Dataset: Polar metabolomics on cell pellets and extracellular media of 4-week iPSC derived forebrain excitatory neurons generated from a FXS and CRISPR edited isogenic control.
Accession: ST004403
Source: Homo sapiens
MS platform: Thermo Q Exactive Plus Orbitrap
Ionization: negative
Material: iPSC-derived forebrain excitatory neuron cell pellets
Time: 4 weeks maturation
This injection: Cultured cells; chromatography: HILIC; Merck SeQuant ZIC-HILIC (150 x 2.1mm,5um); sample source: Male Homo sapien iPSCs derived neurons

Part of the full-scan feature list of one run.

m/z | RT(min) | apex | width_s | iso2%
90.008 | 5.46 | 3.8e6 | 14 | -
131.090 | 5.46 | 3.2e6 | 11 | -
160.051 | 5.46 | 2.3e6 | 14 | -
116.024 | 5.46 | 2.0e6 | 14 | -
119.024 | 5.46 | 2.0e6 | 16 | -
120.019 | 5.46 | 1.4e6 | 16 | -
94.979 | 5.48 | 3.9e6 | 20 | -
173.046 | 5.48 | 2.4e6 | 16 | -
214.073 | 5.48 | 1.9e6 | 14 | -
190.073 | 5.48 | 1.8e6 | 14 | -
228.089 | 5.48 | 1.5e6 | 8 | -
155.035 | 5.48 | 1.5e6 | 14 | -
174.066 | 5.48 | 1.4e6 | 16 | -
237.091 | 5.50 | 1.6e8 | 26 | -
434.172 | 5.50 | 1.1e7 | 14 | 4
475.191 | 5.51 | 7.3e6 | 23 | -
128.034 | 5.53 | 5.8e6 | 18 | -
130.086 | 5.55 | 6.9e7 | 23 | -
238.095 | 5.55 | 1.4e7 | 26 | -
239.087 | 5.55 | 7.4e6 | 25 | 1
94.979 | 5.55 | 4.2e6 | 10 | -
106.040 | 5.60 | 3.8e7 | 7 | -
128.034 | 5.60 | 5.3e6 | 7 | -
122.975 | 5.60 | 1.7e6 | 23 | -
130.040 | 5.64 | 5.7e6 | 6 | -
118.040 | 5.64 | 5.5e6 | 7 | -
136.051 | 5.64 | 4.6e6 | 7 | -
189.078 | 5.64 | 2.6e6 | 7 | -
172.062 | 5.64 | 2.4e6 | 7 | -
144.056 | 5.64 | 2.3e6 | 7 | -
146.071 | 5.64 | 2.2e6 | 13 | -
119.024 | 5.64 | 1.8e6 | 7 | -
213.089 | 5.64 | 1.8e6 | 7 | -
216.089 | 5.64 | 1.6e6 | 7 | -
158.046 | 5.64 | 1.6e6 | 7 | -
210.078 | 5.64 | 1.5e6 | 7 | -
183.067 | 5.64 | 1.3e6 | 7 | -
497.173 | 5.70 | 2.1e6 | 20 | 10
203.082 | 5.71 | 1.1e7 | 16 | -
148.043 | 5.71 | 2.1e6 | 18 | -
83.024 | 5.74 | 1.3e7 | 17 | -
136.051 | 5.74 | 4.8e6 | 7 | -
99.019 | 5.74 | 3.0e6 | 20 | -
117.020 | 5.74 | 1.8e6 | 7 | -
146.045 | 5.81 | 3.8e6 | 21 | -
107.035 | 5.86 | 2.5e7 | 20 | -
132.056 | 5.86 | 1.2e7 | 20 | -
91.029 | 5.86 | 9.5e6 | 28 | -
148.051 | 5.86 | 6.0e6 | 21 | -
134.035 | 5.86 | 5.7e6 | 21 | -
122.035 | 5.86 | 5.4e6 | 21 | 7
105.045 | 5.86 | 5.3e6 | 30 | -
136.051 | 5.86 | 4.6e6 | 14 | -
121.051 | 5.86 | 4.4e6 | 20 | -
163.062 | 5.86 | 4.2e6 | 20 | -
123.055 | 5.86 | 3.7e6 | 30 | -
107.024 | 5.86 | 3.3e6 | 7 | -
186.078 | 5.86 | 3.3e6 | 20 | -
95.024 | 5.86 | 2.7e6 | 21 | -
108.019 | 5.86 | 2.7e6 | 7 | -
93.008 | 5.86 | 2.7e6 | 13 | -
110.035 | 5.86 | 2.6e6 | 21 | -
149.046 | 5.86 | 2.4e6 | 21 | -
177.077 | 5.86 | 2.2e6 | 14 | -
137.035 | 5.86 | 2.0e6 | 21 | -
173.046 | 5.86 | 1.9e6 | 20 | -
125.035 | 5.86 | 1.9e6 | 21 | -
160.051 | 5.86 | 1.8e6 | 14 | -
161.046 | 5.86 | 1.8e6 | 20 | -
116.024 | 5.86 | 1.7e6 | 13 | -
94.003 | 5.86 | 1.5e6 | 14 | -
117.020 | 5.86 | 1.5e6 | 7 | -
201.078 | 5.86 | 1.5e6 | 20 | -
134.071 | 5.86 | 1.3e6 | 21 | -
120.019 | 5.86 | 1.3e6 | 13 | -
150.030 | 5.86 | 1.3e6 | 13 | -
114.018 | 5.88 | 1.5e6 | 14 | -
76.987 | 5.88 | 1.5e6 | 14 | -
416.098 | 5.93 | 3.5e6 | 30 | 3
145.051 | 5.98 | 1.3e7 | 21 | -
131.035 | 5.98 | 8.7e6 | 14 | -
157.051 | 5.98 | 5.8e6 | 20 | -
130.040 | 5.98 | 5.7e6 | 21 | -
175.062 | 5.98 | 3.3e6 | 21 | -
146.035 | 5.98 | 2.1e6 | 14 | -
202.073 | 5.98 | 1.9e6 | 14 | -
164.046 | 5.98 | 1.6e6 | 21 | -
190.073 | 5.98 | 1.5e6 | 16 | -
106.040 | 6.14 | 5.0e7 | 19 | -
93.008 | 6.14 | 2.1e6 | 14 | -
161.046 | 6.14 | 1.6e6 | 14 | -
76.987 | 6.14 | 1.6e6 | 9 | -
116.071 | 6.38 | 4.5e7 | 20 | -
106.040 | 6.45 | 2.7e7 | 8 | -
132.056 | 6.45 | 6.5e6 | 11 | -
136.051 | 6.45 | 2.7e6 | 11 | -
172.957 | 6.50 | 1.9e6 | 63 | -
94.979 | 6.52 | 7.1e6 | 73 | -
114.055 | 6.59 | 1.2e8 | 17 | -
115.058 | 6.59 | 6.5e6 | 17 | -
180.066 | 6.66 | 1.3e7 | 16 | -
130.086 | 6.66 | 6.4e6 | 36 | -
383.123 | 6.69 | 1.4e6 | 12 | -
106.040 | 6.71 | 2.5e7 | 10 | -
112.039 | 6.76 | 1.5e6 | 40 | -
136.051 | 6.78 | 3.5e6 | 9 | -
106.040 | 6.88 | 2.8e7 | 6 | -
136.051 | 6.95 | 3.6e6 | 13 | -
108.019 | 6.95 | 1.8e6 | 14 | -
202.073 | 6.95 | 1.6e6 | 11 | -
135.029 | 7.00 | 3.0e6 | 34 | -
226.996 | 7.12 | 5.0e6 | 11 | 34
78.918 | 7.14 | 1.5e6 | 14 | -
83.024 | 7.16 | 1.1e7 | 30 | -
80.915 | 7.16 | 1.7e6 | 14 | -
208.934 | 7.21 | 3.9e6 | 10 | -
210.931 | 7.21 | 1.7e6 | 10 | -
245.043 | 7.23 | 1.5e6 | 10 | -
285.046 | 7.26 | 3.2e6 | 14 | 4
76.987 | 7.26 | 1.8e6 | 6 | -
131.035 | 7.28 | 7.7e6 | 28 | -
93.008 | 7.28 | 3.1e6 | 26 | -
90.008 | 7.28 | 2.8e6 | 28 | -
181.071 | 7.28 | 2.3e6 | 23 | -
160.051 | 7.28 | 2.1e6 | 28 | -
225.089 | 7.28 | 1.3e6 | 32 | -
217.048 | 7.31 | 1.3e7 | 24 | 33
130.888 | 7.38 | 2.9e6 | 19 | -
92.927 | 7.45 | 3.4e6 | 20 | -
128.891 | 7.45 | 2.7e6 | 19 | -
232.925 | 7.45 | 2.2e6 | 20 | -
96.968 | 7.47 | 8.1e6 | 21 | -
98.966 | 7.47 | 2.7e6 | 21 | -
94.924 | 7.47 | 2.2e6 | 23 | -
176.056 | 7.47 | 1.5e6 | 9 | -
286.912 | 7.48 | 1.6e6 | 21 | -
208.934 | 7.50 | 5.2e6 | 6 | -
117.018 | 7.50 | 2.6e6 | 14 | -
210.931 | 7.50 | 2.2e6 | 6 | -
308.099 | 7.52 | 7.2e6 | 7 | 3
128.034 | 7.52 | 5.0e6 | 20 | -
215.032 | 7.52 | 3.7e6 | 13 | 33
142.050 | 7.52 | 2.7e6 | 26 | -
89.023 | 7.52 | 2.5e6 | 77 | -
162.838 | 7.52 | 1.3e6 | 9 | -
226.996 | 7.54 | 3.8e6 | 10 | 37
107.035 | 7.57 | 2.1e7 | 11 | -
132.056 | 7.57 | 1.2e7 | 34 | 3
109.040 | 7.57 | 1.2e7 | 28 | -
145.051 | 7.57 | 1.1e7 | 14 | -
148.051 | 7.57 | 6.4e6 | 28 | -
134.035 | 7.57 | 5.8e6 | 28 | -
136.051 | 7.57 | 5.5e6 | 28 | -
157.051 | 7.57 | 5.4e6 | 28 | -
122.035 | 7.57 | 5.3e6 | 28 | -
130.040 | 7.57 | 5.1e6 | 33 | -
118.040 | 7.57 | 4.9e6 | 24 | -
171.067 | 7.57 | 4.9e6 | 33 | -
92.024 | 7.57 | 4.8e6 | 28 | -
120.056 | 7.57 | 4.6e6 | 28 | -
133.051 | 7.57 | 4.6e6 | 33 | 26
121.051 | 7.57 | 4.5e6 | 28 | -
163.062 | 7.57 | 4.4e6 | 28 | 5
105.045 | 7.57 | 4.1e6 | 11 | -
82.028 | 7.57 | 4.0e6 | 25 | 10
159.067 | 7.57 | 4.0e6 | 16 | -
150.066 | 7.57 | 3.7e6 | 11 | -
175.062 | 7.57 | 3.7e6 | 28 | -
124.051 | 7.57 | 3.5e6 | 34 | -
186.078 | 7.57 | 3.3e6 | 34 | -
107.024 | 7.57 | 3.2e6 | 28 | -
162.066 | 7.57 | 3.1e6 | 11 | -
107.043 | 7.57 | 3.1e6 | 28 | -
147.067 | 7.57 | 3.0e6 | 28 | 8
189.078 | 7.57 | 3.0e6 | 14 | -
121.040 | 7.57 | 2.7e6 | 16 | -
98.023 | 7.57 | 2.7e6 | 30 | -
110.035 | 7.57 | 2.5e6 | 14 | -
187.062 | 7.57 | 2.5e6 | 28 | -
149.046 | 7.57 | 2.5e6 | 16 | -
108.019 | 7.57 | 2.4e6 | 10 | -
125.035 | 7.57 | 2.4e6 | 14 | -
172.062 | 7.57 | 2.4e6 | 31 | -
95.024 | 7.57 | 2.3e6 | 30 | -
198.078 | 7.57 | 2.3e6 | 33 | -
82.040 | 7.57 | 2.3e6 | 27 | -
177.077 | 7.57 | 2.2e6 | 28 | -
144.056 | 7.57 | 2.2e6 | 34 | -
146.035 | 7.57 | 2.1e6 | 28 | -
137.035 | 7.57 | 2.0e6 | 28 | -
173.082 | 7.57 | 1.9e6 | 16 | -
146.071 | 7.57 | 1.9e6 | 28 | -
173.046 | 7.57 | 1.9e6 | 28 | -
116.024 | 7.57 | 1.8e6 | 28 | -
161.046 | 7.57 | 1.8e6 | 28 | -
119.024 | 7.57 | 1.7e6 | 28 | -
111.019 | 7.57 | 1.7e6 | 14 | -
152.046 | 7.57 | 1.6e6 | 28 | -
133.040 | 7.57 | 1.6e6 | 28 | -
216.089 | 7.57 | 1.6e6 | 34 | -
164.046 | 7.57 | 1.5e6 | 28 | -
197.807 | 7.57 | 1.5e6 | 7 | -
184.062 | 7.57 | 1.5e6 | 27 | -
213.089 | 7.57 | 1.5e6 | 28 | -
210.078 | 7.57 | 1.5e6 | 31 | -
123.019 | 7.57 | 1.4e6 | 28 | -
201.078 | 7.57 | 1.4e6 | 33 | -
190.073 | 7.57 | 1.4e6 | 16 | -
214.073 | 7.57 | 1.4e6 | 33 | -
97.039 | 7.57 | 1.4e6 | 34 | -
81.044 | 7.59 | 2.5e6 | 33 | -
86.023 | 7.59 | 1.5e6 | 35 | -
138.066 | 7.59 | 1.4e6 | 30 | -
195.050 | 7.66 | 1.4e7 | 11 | -
72.008 | 7.66 | 1.7e6 | 8 | -
245.095 | 7.67 | 3.0e6 | 8 | -
118.050 | 7.69 | 1.2e8 | 13 | -
139.984 | 7.69 | 1.1e7 | 14 | 9
74.023 | 7.69 | 9.4e6 | 13 | -
94.979 | 7.69 | 5.5e6 | 30 | -
130.086 | 7.69 | 4.2e6 | 20 | -
259.091 | 7.69 | 2.2e6 | 7 | -
118.040 | 7.76 | 5.1e6 | 7 | -
120.056 | 7.76 | 4.4e6 | 16 | -
116.071 | 7.76 | 3.6e6 | 54 | -
202.072 | 7.76 | 2.9e6 | 40 | -
210.078 | 7.76 | 1.4e6 | 14 | -
214.073 | 7.78 | 1.7e6 | 13 | -
88.039 | 7.80 | 1.6e7 | 8 | -
130.050 | 7.80 | 5.0e6 | 17 | -
130.061 | 7.80 | 3.1e6 | 14 | -
387.166 | 7.81 | 2.0e6 | 11 | 2
318.096 | 7.83 | 5.0e6 | 17 | 3
256.096 | 7.83 | 2.6e6 | 17 | -
171.006 | 7.85 | 9.5e6 | 18 | -
118.040 | 7.85 | 3.7e6 | 8 | -
197.021 | 7.87 | 1.9e6 | 18 | -
154.061 | 7.94 | 2.0e7 | 21 | 1
112.050 | 7.94 | 4.7e6 | 23 | -
108.011 | 7.94 | 2.1e6 | 6 | -
402.165 | 7.94 | 1.5e6 | 7 | 2
127.050 | 7.97 | 6.3e6 | 21 | -
175.024 | 7.97 | 3.4e6 | 11 | -
193.035 | 7.97 | 2.2e6 | 13 | -
165.018 | 7.97 | 1.4e6 | 20 | -
145.061 | 7.99 | 8.0e7 | 18 | -
130.086 | 7.99 | 4.2e6 | 31 | -
124.006 | 8.04 | 1.8e7 | 11 | 4
108.011 | 8.04 | 2.8e6 | 11 | -
80.964 | 8.04 | 2.2e6 | 23 | -
131.045 | 8.04 | 1.8e6 | 21 | -
466.124 | 8.09 | 2.5e6 | 10 | 3
188.056 | 8.11 | 1.1e7 | 31 | -
487.179 | 8.11 | 1.8e6 | 11 | 5
131.035 | 8.13 | 3.7e6 | 17 | -
118.040 | 8.13 | 2.7e6 | 17 | -
341.109 | 8.13 | 1.7e6 | 17 | -
145.051 | 8.16 | 6.1e6 | 17 | -
157.051 | 8.16 | 2.9e6 | 17 | -
120.056 | 8.16 | 2.6e6 | 14 | -
133.051 | 8.16 | 2.2e6 | 17 | -
147.067 | 8.16 | 1.6e6 | 17 | -
83.024 | 8.18 | 6.7e6 | 8 | -
82.028 | 8.18 | 2.9e6 | 18 | -
136.051 | 8.18 | 2.6e6 | 17 | -
102.055 | 8.25 | 2.8e6 | 13 | -
136.051 | 8.25 | 1.8e6 | 4 | -
132.056 | 8.27 | 4.5e6 | 11 | -
130.040 | 8.27 | 1.9e6 | 8 | -
161.045 | 8.30 | 6.7e6 | 30 | -
94.979 | 8.30 | 5.1e6 | 24 | -
96.968 | 8.32 | 2.8e6 | 8 | -
107.035 | 8.32 | 2.5e6 | 6 | -
136.051 | 8.35 | 1.5e6 | 4 | -
112.039 | 8.35 | 1.4e6 | 8 | -
114.055 | 8.37 | 2.8e6 | 10 | -
89.023 | 8.37 | 1.7e6 | 23 | -
83.024 | 8.39 | 3.8e6 | 8 | -
74.023 | 8.42 | 1.1e7 | 8 | -
306.077 | 8.42 | 1.0e7 | 23 | 5
78.958 | 8.42 | 3.0e6 | 11 | -
156.029 | 8.44 | 2.6e6 | 13 | -
130.086 | 8.46 | 3.9e6 | 53 | -
114.018 | 8.49 | 4.7e6 | 7 | -
114.055 | 8.49 | 2.6e6 | 11 | -
174.046 | 8.49 | 1.7e6 | 27 | -
74.023 | 8.51 | 1.5e7 | 6 | -
94.979 | 8.51 | 5.5e6 | 7 | -
112.039 | 8.51 | 2.1e6 | 10 | -
146.045 | 8.53 | 5.1e7 | 21 | -
104.034 | 8.53 | 1.7e7 | 16 | -
102.055 | 8.53 | 6.6e6 | 21 | -
174.040 | 8.56 | 3.0e8 | 24 | 1
130.050 | 8.56 | 2.0e7 | 24 | -
128.034 | 8.56 | 1.7e7 | 45 | -
107.035 | 8.56 | 9.6e6 | 6 | -
214.048 | 8.56 | 9.0e6 | 17 | -
88.039 | 8.56 | 7.4e6 | 18 | -
115.002 | 8.56 | 2.1e6 | 23 | -
92.024 | 8.56 | 2.0e6 | 6 | -
78.958 | 8.58 | 3.8e6 | 6 | -
156.029 | 8.58 | 3.0e6 | 16 | -
112.039 | 8.58 | 2.7e6 | 11 | -
106.040 | 8.60 | 3.9e7 | 13 | 2
107.035 | 8.60 | 1.9e7 | 21 | -
109.040 | 8.60 | 1.1e7 | 56 | -
83.024 | 8.60 | 9.0e6 | 6 | -
91.029 | 8.60 | 6.0e6 | 51 | -
122.035 | 8.60 | 5.3e6 | 26 | -
82.028 | 8.60 | 4.0e6 | 26 | -
136.051 | 8.60 | 3.9e6 | 7 | -
120.056 | 8.60 | 3.4e6 | 6 | -
92.024 | 8.60 | 3.3e6 | 7 | -
124.051 | 8.60 | 3.0e6 | 27 | -
81.044 | 8.60 | 2.2e6 | 97 | -
95.024 | 8.60 | 2.1e6 | 27 | -
110.035 | 8.60 | 2.1e6 | 27 | -
108.019 | 8.60 | 2.0e6 | 17 | -
98.023 | 8.60 | 1.8e6 | 17 | -
99.019 | 8.60 | 1.7e6 | 51 | -
86.023 | 8.60 | 1.6e6 | 46 | -
138.066 | 8.60 | 1.4e6 | 28 | -
97.039 | 8.60 | 1.3e6 | 27 | -
145.051 | 8.63 | 9.7e6 | 27 | -
132.056 | 8.63 | 8.8e6 | 14 | -
131.035 | 8.63 | 5.4e6 | 8 | -
244.059 | 8.63 | 5.0e6 | 17 | -
148.051 | 8.63 | 4.7e6 | 48 | -
105.045 | 8.63 | 3.2e6 | 83 | 71
174.033 | 8.63 | 2.0e6 | 23 | -
174.034 | 8.63 | 1.5e6 | 7 | -
96.968 | 8.65 | 1.0e7 | 20 | -
182.058 | 8.65 | 8.8e6 | 18 | -
168.042 | 8.65 | 1.7e6 | 16 | -
78.958 | 8.67 | 5.1e6 | 24 | -
116.071 | 8.67 | 3.0e6 | 191 | -
160.061 | 8.70 | 5.4e6 | 17 | -
142.050 | 8.72 | 2.3e6 | 14 | -
89.023 | 8.72 | 1.6e6 | 6 | -
132.029 | 8.77 | 1.8e7 | 14 | -
194.012 | 8.82 | 3.2e6 | 10 | 5
83.024 | 8.84 | 6.2e6 | 20 | -
92.024 | 8.84 | 2.9e6 | 13 | -
150.066 | 8.84 | 2.7e6 | 50 | -
82.040 | 8.84 | 2.0e6 | 91 | -
98.023 | 8.84 | 1.8e6 | 79 | -
137.035 | 8.84 | 1.5e6 | 27 | -
132.056 | 8.86 | 8.1e6 | 36 | 3
131.035 | 8.86 | 5.1e6 | 41 | -
134.035 | 8.86 | 4.0e6 | 50 | -
118.040 | 8.86 | 3.9e6 | 50 | -
157.051 | 8.86 | 3.9e6 | 50 | -
163.062 | 8.86 | 3.6e6 | 27 | -
121.051 | 8.86 | 3.6e6 | 27 | -
130.040 | 8.86 | 3.5e6 | 44 | -
120.056 | 8.86 | 3.4e6 | 44 | -
171.067 | 8.86 | 3.4e6 | 50 | -
136.051 | 8.86 | 3.3e6 | 17 | -
159.067 | 8.86 | 3.0e6 | 26 | -
133.051 | 8.86 | 2.9e6 | 50 | -
175.062 | 8.86 | 2.5e6 | 48 | -
186.078 | 8.86 | 2.3e6 | 51 | 10
147.067 | 8.86 | 2.3e6 | 48 | -
162.066 | 8.86 | 2.2e6 | 26 | -
90.008 | 8.86 | 2.2e6 | 51 | -
189.078 | 8.86 | 2.1e6 | 27 | -
187.062 | 8.86 | 1.9e6 | 50 | -
202.073 | 8.86 | 1.8e6 | 24 | -
93.008 | 8.86 | 1.8e6 | 28 | -
144.056 | 8.86 | 1.7e6 | 48 | -
160.051 | 8.86 | 1.7e6 | 50 | -
149.046 | 8.86 | 1.7e6 | 27 | -
172.062 | 8.86 | 1.6e6 | 50 | -
198.078 | 8.86 | 1.5e6 | 48 | -
173.046 | 8.86 | 1.5e6 | 50 | -
177.077 | 8.86 | 1.5e6 | 27 | -
146.071 | 8.86 | 1.4e6 | 50 | -
146.035 | 8.86 | 1.4e6 | 50 | -
216.089 | 8.86 | 1.3e6 | 40 | -
106.040 | 8.93 | 2.9e7 | 4 | -
210.028 | 8.98 | 4.9e6 | 14 | -
147.029 | 8.98 | 3.6e6 | 17 | -
117.018 | 8.98 | 2.1e6 | 14 | -
606.076 | 9.01 | 3.0e6 | 9 | 5
129.018 | 9.01 | 1.5e6 | 20 | -
106.040 | 9.03 | 2.1e7 | 4 | -
112.050 | 9.03 | 4.3e6 | 23 | -
191.019 | 9.08 | 2.0e6 | 20 | -
106.040 | 9.10 | 2.8e7 | 4 | -
136.051 | 9.13 | 2.6e6 | 16 | -
78.958 | 9.17 | 9.3e6 | 6 | -
96.968 | 9.22 | 4.6e7 | 4 | -
107.035 | 9.25 | 1.3e7 | 7 | -
140.011 | 9.27 | 8.3e6 | 16 | -
130.086 | 9.27 | 2.9e6 | 54 | -
193.035 | 9.29 | 4.2e6 | 30 | -
89.023 | 9.29 | 1.7e6 | 36 | -
106.040 | 9.32 | 2.4e7 | 9 | -
237.989 | 9.32 | 1.4e6 | 13 | -
78.958 | 9.34 | 5.2e7 | 13 | -
